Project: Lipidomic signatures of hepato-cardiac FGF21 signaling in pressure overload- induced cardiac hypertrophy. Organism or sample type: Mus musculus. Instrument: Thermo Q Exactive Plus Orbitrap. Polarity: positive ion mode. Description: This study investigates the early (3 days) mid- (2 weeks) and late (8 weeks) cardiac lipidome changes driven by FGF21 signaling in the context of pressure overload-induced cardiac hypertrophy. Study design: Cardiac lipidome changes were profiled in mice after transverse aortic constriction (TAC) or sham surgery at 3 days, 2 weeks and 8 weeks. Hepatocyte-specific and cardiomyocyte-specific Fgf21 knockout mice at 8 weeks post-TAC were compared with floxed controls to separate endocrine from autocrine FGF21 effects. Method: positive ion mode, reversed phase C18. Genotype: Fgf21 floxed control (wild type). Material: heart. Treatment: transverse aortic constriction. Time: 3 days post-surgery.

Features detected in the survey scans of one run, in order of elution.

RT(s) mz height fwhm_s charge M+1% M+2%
10 195.1227 1.6e5 4 - - -
13 195.1227 1.6e5 5 - - -
20 195.1228 1.6e5 6 - - -
31 239.2246 1.4e6 8 - - -
31 227.2060 9.9e5 8 - - -
31 213.1904 7.6e5 8 - - -
32 442.3351 1.3e6 7 - - -
32 242.1748 8.6e5 5 - - -
32 258.1694 2.6e5 7 - - -
34 283.1745 1.8e6 7 - - -
34 388.2531 1.8e6 7 - - -
34 432.2797 1.1e6 9 - - -
34 260.1851 9.7e5 7 - - -
34 184.1694 9.3e5 7 - - -
34 302.1955 8.5e5 7 - - -
34 160.1330 8.2e5 11 - - -
34 328.1959 7.2e5 7 - - -
34 476.3059 6.5e5 5 - - -
34 218.1383 6.2e5 5 - - -
34 372.2221 6.1e5 7 - - -
34 151.0963 5.5e5 7 - - -
34 176.1279 5.1e5 7 - - -
34 158.1537 4.9e5 7 - - -
34 284.1698 4.5e5 8 - - -
34 166.0861 3.8e5 9 - - -
34 238.1432 3.3e5 6 - - -
34 298.1854 3.1e5 5 - - -
34 152.0704 2.8e5 10 - - -
34 164.1068 2.3e5 9 - - -
34 326.2166 2.2e5 6 - - -
34 240.1801 2.2e5 11 - - -
34 414.2691 1.7e5 6 - - -
34 342.2116 1.7e5 5 - - -
36 152.0358 1.1e6 8 - - -
36 567.3634 7.4e5 9 - - -
36 309.2264 7.2e5 9 - - -
36 180.1380 5.1e5 8 - - -
36 330.2268 4.9e5 10 - - -
36 332.2424 4.3e5 8 - - -
36 222.1484 3.4e5 8 - - -
36 182.1901 3.3e5 9 - - -
36 344.2423 3.1e5 11 - - -
36 286.2369 3.0e5 10 - - -
36 302.2319 2.3e5 12 - - -
36 162.1276 2.0e5 8 - - -
36 244.1902 1.8e5 10 - - -
36 274.2006 1.7e5 7 - - -
36 180.1016 1.7e5 7 - - -
36 167.1066 1.5e5 22 - - -
36 318.2268 1.4e5 12 - - -
36 181.1220 1.3e5 16 - - -
36 198.1486 1.3e5 11 - - -
36 304.2112 1.3e5 14 - - -
36 342.2268 1.3e5 13 - - -
36 223.1326 1.0e5 8 - - -
36 253.1431 9.5e4 20 - - -
38 298.2006 1.9e6 8 - - -
38 189.0969 1.4e6 8 - - -
38 171.0667 1.2e6 8 - - -
38 229.2014 9.1e5 8 - - -
38 376.2678 8.2e5 9 - - -
38 188.0765 6.7e5 8 - - -
38 169.0457 5.2e5 8 - - -
38 358.2580 4.9e5 10 - - -
38 226.1797 3.0e5 10 - - -
38 156.1493 2.5e5 12 - - -
38 405.2728 2.0e5 8 - - -
38 195.1377 1.8e5 12 - - -
38 372.2737 1.7e5 15 - - -
38 370.2582 1.5e5 21 - - -
38 211.1326 1.5e5 16 - - -
38 157.1334 1.2e5 18 - - -
38 346.2582 1.1e5 18 - - -
38 358.2219 1.1e5 17 - - -
38 328.2113 1.0e5 16 - - -
38 237.1482 1.0e5 18 - - -
40 228.1955 1.7e6 8 - - -
40 389.2534 1.6e6 10 - - -
40 360.2739 9.1e5 6 - - -
40 540.0286 5.5e5 8 3 91 -
40 384.2739 4.1e5 8 - - -
40 340.2477 4.1e5 8 - - -
40 479.3086 3.6e5 12 - - -
40 809.5390 3.2e5 8 2 95 -
40 405.5236 2.1e5 8 - - -
40 166.1225 1.6e5 15 - - -
40 423.9543 1.3e5 8 - - -
40 430.3157 7.0e4 30 - - -
42 329.0048 2.3e5 8 - - -
42 330.2633 2.2e5 20 - - -
42 327.0076 2.1e5 6 - - -
42 314.1957 2.0e5 10 - - -
42 386.2533 1.8e5 17 - - -
42 362.3046 1.5e5 12 - - -
42 255.1587 1.3e5 8 - - -
42 314.2682 9.0e4 34 - - -
44 386.2897 1.1e6 6 - - -
44 474.2876 3.1e5 8 - - -
44 356.2426 2.1e5 17 - - -
44 634.4216 2.0e5 8 3 126 -
44 476.3189 1.8e5 8 - - -
44 167.1178 1.5e5 44 - - -
44 424.9559 1.3e5 8 - - -
44 269.2106 7.9e4 42 - - -
44 293.1743 7.7e4 12 - - -
44 265.1794 7.4e4 8 - - -
46 412.3053 1.2e6 6 - - -
46 394.2946 1.1e6 6 - - -
46 348.3254 9.4e5 8 1 24 -
46 270.3150 7.2e5 8 - - -
46 209.1534 2.8e5 8 - - -
46 356.2789 1.9e5 12 - - -
48 214.2527 4.1e5 6 - - -
48 438.3210 3.3e5 10 - - -
48 456.2869 2.0e5 6 - - -
48 295.2263 1.2e5 12 - - -
50 358.2947 6.2e5 8 - - -
50 420.3103 2.0e5 8 - - -
50 400.2687 1.7e5 10 - - -
50 272.2578 1.7e5 8 - - -
50 368.3155 1.1e5 11 - - -
52 230.2475 9.5e5 7 - - -
52 408.3466 9.4e5 6 - - -
52 163.0751 6.7e5 7 - - -
52 321.2418 5.7e5 6 - - -
52 388.2114 5.6e5 7 - - -
52 382.2946 3.0e5 9 - - -
52 319.2263 2.8e5 7 - - -
52 366.2998 2.3e5 9 - - -
52 343.1533 1.8e5 7 - - -
52 277.1793 1.6e5 11 - - -
52 406.3309 1.2e5 9 - - -
52 256.2630 1.2e5 11 - - -
52 402.3206 1.2e5 17 - - -
52 380.3151 1.0e5 11 - - -
52 318.3148 7.9e4 17 - - -
54 578.0385 9.9e5 7 3 124 -
54 446.3256 7.3e5 5 - - -
54 866.5550 7.0e5 11 2 106 -
54 384.3100 4.7e5 9 - - -
54 436.3052 4.2e5 13 - - -
54 434.0316 3.7e5 7 - - -
54 574.3709 3.6e5 7 - - -
54 433.7810 3.4e5 11 2 49 -
54 660.4886 1.8e5 9 - - -
54 462.3420 1.4e5 7 - - -
54 704.5148 1.2e5 11 - - -
54 288.2527 1.2e5 9 - - -
54 366.2917 7.8e4 9 - - -
55 576.4094 1.3e6 5 - - -
55 296.2578 4.6e5 7 - - -
55 390.3206 4.5e5 9 1 23 -
55 280.2629 3.8e5 9 - - -
55 256.2993 2.6e5 9 - - -
55 572.4357 2.5e5 9 - - -
55 343.3310 2.3e5 16 - - -
55 269.2469 2.1e5 9 - - -
55 327.2525 1.9e5 9 - - -
55 616.4626 1.9e5 9 - - -
55 404.3361 1.8e5 9 - - -
55 362.2894 1.1e5 13 - - -
55 388.3206 9.4e4 11 - - -
55 456.3941 8.7e4 7 - - -
55 298.1857 6.7e4 270 - - -
57 510.2821 1.3e6 9 1 24 -
57 374.3405 1.2e6 7 1 27 -
57 399.2497 9.4e5 7 1 19 -
57 532.3836 9.1e5 7 - - -
57 205.0856 7.1e5 7 - - -
57 486.3546 7.0e5 7 - - -
57 468.3078 7.0e5 7 - - -
57 590.3208 6.2e5 7 - - -
57 300.3254 5.0e5 5 - - -
57 484.3836 4.1e5 7 - - -
57 376.3562 3.4e5 9 - - -
57 528.4097 3.0e5 7 - - -
57 500.3702 3.0e5 5 - - -
57 298.2732 2.6e5 6 - - -
57 466.3519 1.9e5 6 - - -
57 289.2155 1.2e5 19 - - -
59 355.2833 1.5e6 8 1 18 -
59 432.3673 6.8e5 13 1 24 -
59 395.2763 6.3e5 9 - - -
59 314.3045 6.0e5 6 - - -
59 440.3571 5.2e5 8 - - -
59 396.3315 5.2e5 8 - - -
59 417.3317 5.0e5 6 - - -
59 444.3310 4.5e5 6 - - -
59 357.2989 2.7e5 6 - - -
59 200.2005 2.6e5 6 - - -
59 431.3470 2.5e5 6 - - -
59 397.2920 2.2e5 8 - - -
59 474.4146 2.1e5 9 - - -
59 428.3361 1.5e5 13 - - -
59 356.2788 1.4e5 8 - - -
59 420.3672 1.4e5 6 - - -
59 446.3829 1.4e5 12 - - -
59 279.2313 6.8e4 27 - - -
61 570.3546 1.3e6 6 1 31 -
61 502.2920 1.3e6 6 - - -
61 722.5038 1.3e6 6 - - -
61 242.2836 3.5e5 8 - - -
61 352.3048 3.3e5 11 - - -
61 184.0730 3.1e5 10 - - -
61 380.3360 2.1e5 8 - - -
61 316.2838 1.9e5 13 - - -
61 542.4257 1.8e5 11 - - -
61 184.0708 1.8e5 8 - - -
61 400.3045 1.7e5 13 - - -
61 482.4195 1.4e5 10 - - -
61 677.4588 1.4e5 9 - - -
61 370.3310 9.8e4 12 - - -
61 410.3254 9.5e4 15 - - -
63 678.4778 2.0e6 7 1 34 -
63 542.3211 1.1e6 12 1 35 -
63 478.2920 1.0e6 7 - - -
63 588.3138 4.0e5 7 1 31 -
63 504.8261 2.7e5 7 - - -
63 339.2882 1.8e5 9 - - -
63 372.3461 1.7e5 7 - - -
63 604.2912 9.4e4 7 - - -
65 386.3258 1.3e6 8 1 23 -
65 482.3234 1.0e6 7 - - -
65 474.3570 9.2e5 5 1 28 -
65 672.4315 4.6e5 7 3 102 -
65 504.5752 2.2e5 8 2 98 -
65 611.3774 1.8e5 8 3 116 -
65 348.2891 1.6e5 10 - - -
65 1008.1439 1.5e5 8 2 133 -
65 384.3463 1.4e5 11 - - -
65 505.3274 7.8e4 7 - - -
67 258.2787 8.5e5 6 - - -
67 303.2313 8.2e5 6 - - -
67 390.3360 4.5e5 5 - - -
67 780.5099 3.7e5 6 - - -
67 548.3617 2.0e5 6 - - -
67 966.5179 8.1e4 8 1 54 -
67 663.4518 6.9e4 20 - - -
68 366.3360 1.7e6 4 1 24 -
68 736.4838 6.9e5 6 1 40 -
68 530.4048 6.3e5 6 - - -
68 468.3679 6.1e5 12 1 28 -
68 618.4209 2.6e5 5 - - -
68 287.2363 1.5e5 8 - - -
68 318.2996 1.0e5 8 - - -
68 737.5669 9.1e4 6 - - -
69 692.4579 1.3e6 5 1 36 -
69 305.2469 1.1e6 6 1 22 -
69 486.3787 1.1e6 5 1 27 -
69 326.3776 1.1e6 5 - - -
69 392.3518 6.1e5 5 1 25 -
69 350.3048 4.2e5 6 - - -
69 508.3393 4.0e5 6 1 24 -
69 470.3835 3.0e5 6 - - -
69 406.3674 2.7e5 5 - - -
69 531.3195 2.6e5 8 - - -
69 500.3938 2.6e5 6 - - -
69 528.4257 2.3e5 3 - - -
69 364.3201 1.4e5 8 - - -
69 430.3518 1.2e5 9 - - -
69 676.4628 1.0e5 4 - - -
69 496.4199 9.8e4 33 - - -
71 648.4317 1.8e6 5 1 33 8
71 450.3573 1.8e6 7 1 27 -
71 300.2891 1.2e6 4 1 18 -
71 412.3416 9.1e5 9 1 27 -
71 282.2786 6.9e5 4 - - -
71 574.3945 4.2e5 4 1 28 -
71 195.1225 1.8e5 12 - - -
71 384.3941 1.7e5 19 - - -
71 636.3870 1.6e5 5 - - -
72 414.3209 1.8e6 5 1 25 -
72 530.3680 5.2e5 4 1 27 -
72 397.2945 3.4e5 5 - - -
72 484.3988 2.9e5 4 - - -
72 456.3679 2.6e5 5 - - -
72 500.3715 2.0e5 6 1 38 -
72 488.2749 1.8e5 5 - - -
72 632.4360 1.5e5 8 - - -
72 688.5201 1.2e5 4 - - -
72 419.2763 1.0e5 4 - - -
73 370.2945 1.4e6 4 1 23 -
73 567.3636 9.1e5 6 2 62 -
73 273.2280 2.7e5 64 - - -
73 1133.7204 2.5e5 4 - - -
73 560.4151 1.7e5 7 - - -
73 596.3553 1.6e5 4 - - -
73 572.3702 1.4e5 9 - - -
73 227.1273 1.3e5 11 - - -
73 353.2682 9.1e4 4 - - -
73 324.2891 7.6e4 8 - - -
73 284.3304 7.3e5 6 - - -
73 486.3427 3.4e5 6 - - -
73 644.4936 1.6e5 4 - - -
73 514.3743 8.2e4 15 - - -
75 560.3784 1.5e6 8 1 33 -
75 586.4088 1.5e6 7 1 43 12
75 1017.6863 1.4e6 6 - - -
75 572.3931 1.2e6 7 - - -
75 554.3914 1.2e6 6 - - -
75 580.3597 1.1e6 9 1 30 -
75 543.3418 7.7e5 7 - - -
75 184.0729 6.6e5 7 - - -
75 564.3131 5.3e5 9 1 33 -
75 558.3776 4.8e5 7 - - -
75 580.2906 3.2e5 9 - - -
75 599.2611 3.0e5 7 - - -
75 184.0708 2.5e5 7 - - -
75 600.4666 2.1e5 9 - - -
75 516.3319 1.6e5 9 - - -
75 746.5609 1.5e5 7 - - -
75 516.3885 1.3e5 8 - - -
75 167.0129 1.2e5 123 - - -
75 170.0963 7.4e4 152 - - -
75 186.0437 7.1e4 62 - - -
77 516.3519 1.4e6 8 - - -
77 534.2939 9.5e5 8 - - -
77 302.3044 6.7e5 8 - - -
77 529.3256 5.7e5 7 - - -
77 442.3153 3.1e5 10 - - -
77 544.3834 2.4e5 8 - - -
77 658.5090 2.4e5 9 - - -
77 512.4150 2.3e5 9 - - -
77 556.4414 2.1e5 10 - - -
77 594.3756 1.5e5 9 - - -
77 702.5350 1.4e5 10 - - -
77 472.3627 9.9e4 14 - - -
77 311.2934 9.9e4 12 - - -
77 242.2588 8.3e4 274 - - -
77 470.3483 7.2e4 13 - - -
79 544.3363 1.9e6 7 1 27 -
79 171.1853 1.2e6 302 - - -
79 548.3703 7.6e5 11 1 29 -
79 402.3564 6.4e5 5 - - -
79 652.4175 5.2e5 5 - - -
79 560.3100 2.8e5 7 - - -
79 614.4826 2.8e5 12 - - -
79 468.3884 2.7e5 8 - - -
79 398.2895 1.8e5 8 - - -
79 575.6198 1.7e5 10 - - -
79 580.4074 1.4e5 9 - - -
79 606.3067 1.2e5 11 - - -
79 622.3706 1.1e5 8 - - -
79 504.3434 8.0e4 9 - - -
81 472.3259 5.1e5 6 - - -
81 372.3463 1.9e5 8 - - -
81 590.3291 1.6e5 11 - - -
81 766.8235 1.4e5 8 3 110 -
81 575.3695 1.2e5 7 2 95 -
81 355.2878 1.1e5 19 - - -
81 438.3570 6.9e4 23 - - -
82 342.3358 1.7e6 6 - - -
82 608.3915 7.7e5 6 1 31 25
82 540.3651 6.0e5 7 - - -
82 336.3251 5.6e5 6 - - -
82 270.3148 4.3e5 6 - - -
82 399.3941 2.9e5 6 - - -
82 570.4567 2.7e5 7 - - -
82 424.3629 2.4e5 38 1 24 -
82 646.4069 1.9e5 9 - - -
82 413.4098 1.1e5 6 - - -
82 307.2623 7.7e4 12 - - -
83 480.3077 1.3e6 6 1 25 -
83 470.3832 1.1e6 6 1 31 -
83 502.3880 8.3e4 6 - - -
83 622.4076 8.0e4 10 - - -
83 256.2992 7.3e4 10 - - -
85 352.3203 1.1e6 5 1 19 -
85 564.3655 8.1e5 6 1 34 26
85 439.4246 4.0e5 6 1 28 -
85 526.4306 2.7e5 7 1 23 -
85 397.3781 2.5e5 5 - - -
85 410.3735 2.0e5 5 - - -
85 453.4404 1.6e5 6 - - -
85 396.3577 1.1e5 6 - - -
86 681.3428 2.0e6 5 - - -
86 710.3938 1.7e6 5 1 40 -
86 480.3440 1.0e6 5 1 27 -
86 171.1490 6.0e5 32 - - -
86 752.4042 5.8e5 5 - - -
86 659.2865 5.3e5 5 - - -
86 482.4045 2.5e5 9 1 35 -
86 790.5304 7.4e4 4 - - -
87 336.3100 7.6e4 9 - - -
89 482.3605 1.4e6 5 1 25 -
89 520.3399 6.9e5 6 1 34 24
89 195.1226 1.8e5 31 - - -
89 746.5050 1.3e5 4 - - -
89 348.3256 8.0e4 7 - - -
90 414.3576 9.3e5 11 1 25 -
90 412.3784 8.3e5 3 1 25 -
90 532.3378 1.4e5 5 - - -
90 506.3606 9.1e4 4 - - -
90 420.3319 9.0e4 4 - - -
91 438.2979 1.1e6 5 1 22 -
91 486.3943 1.4e5 4 - - -
91 323.2401 7.5e4 3 - - -
92 286.3101 3.4e5 8 1 20 -
92 356.3522 1.9e5 5 1 23 -
92 702.4794 1.7e5 6 1 39 -
